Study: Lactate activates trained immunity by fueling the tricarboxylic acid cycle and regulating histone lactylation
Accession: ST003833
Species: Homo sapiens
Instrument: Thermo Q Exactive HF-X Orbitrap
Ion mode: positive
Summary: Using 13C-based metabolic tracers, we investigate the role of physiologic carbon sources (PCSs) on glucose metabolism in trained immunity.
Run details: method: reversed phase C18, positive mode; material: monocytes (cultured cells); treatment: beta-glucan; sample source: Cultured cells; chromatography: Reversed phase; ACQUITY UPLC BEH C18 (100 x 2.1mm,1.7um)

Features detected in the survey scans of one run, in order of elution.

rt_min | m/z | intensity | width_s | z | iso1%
9.63 | 143.0701 | 1.3e4 | 5 | - | -
9.63 | 91.5046 | 9.0e3 | 23 | - | -
9.64 | 111.0094 | 4.7e3 | 10 | - | -
9.65 | 131.9613 | 2.3e5 | 3 | - | -
9.65 | 136.9541 | 2.1e5 | 3 | - | -
9.65 | 122.9748 | 2.8e4 | 24 | - | -
9.65 | 81.0170 | 6.4e3 | 19 | - | -
9.66 | 101.0084 | 3.7e5 | 13 | - | -
9.66 | 140.9617 | 2.3e5 | 14 | - | -
9.66 | 106.9637 | 1.5e5 | 7 | - | -
9.66 | 119.0189 | 1.3e5 | 11 | - | -
9.66 | 127.9793 | 1.1e5 | 24 | - | -
9.66 | 104.9481 | 1.1e5 | 8 | - | -
9.66 | 72.0808 | 8.5e4 | 17 | - | -
9.66 | 118.9790 | 7.5e4 | 12 | - | -
9.66 | 131.9751 | 5.7e4 | 5 | - | -
9.66 | 130.9629 | 4.7e4 | 23 | - | -
9.66 | 94.0838 | 4.5e4 | 10 | - | -
9.66 | 126.0219 | 6.9e3 | 45 | - | -
9.66 | 156.0654 | 6.8e3 | 14 | - | -
9.66 | 107.5177 | 6.3e3 | 63 | - | -
9.66 | 142.9556 | 5.6e3 | 11 | - | -
9.69 | 103.0753 | 2.9e5 | 55 | - | -
9.69 | 89.0596 | 2.3e5 | 10 | - | -
9.69 | 116.9859 | 2.1e5 | 11 | - | -
9.69 | 135.0804 | 1.6e5 | 7 | 1 | 9
9.69 | 88.0772 | 1.5e5 | 8 | - | -
9.69 | 88.9683 | 1.2e5 | 22 | - | -
9.69 | 117.9797 | 9.3e4 | 9 | - | -
9.69 | 117.0909 | 8.7e4 | 10 | - | -
9.69 | 89.0726 | 8.2e4 | 20 | - | -
9.69 | 88.0781 | 7.0e4 | 6 | - | -
9.69 | 88.0200 | 6.0e4 | 4 | - | -
9.69 | 130.1590 | 5.5e4 | 25 | - | -
9.69 | 88.0808 | 3.7e4 | 11 | - | -
9.69 | 86.9529 | 2.5e4 | 8 | - | -
9.69 | 134.0353 | 1.9e4 | 23 | - | -
9.69 | 149.9973 | 1.8e4 | 24 | - | -
9.69 | 73.0760 | 1.2e4 | 21 | - | -
9.69 | 88.3044 | 9.3e3 | 22 | - | -
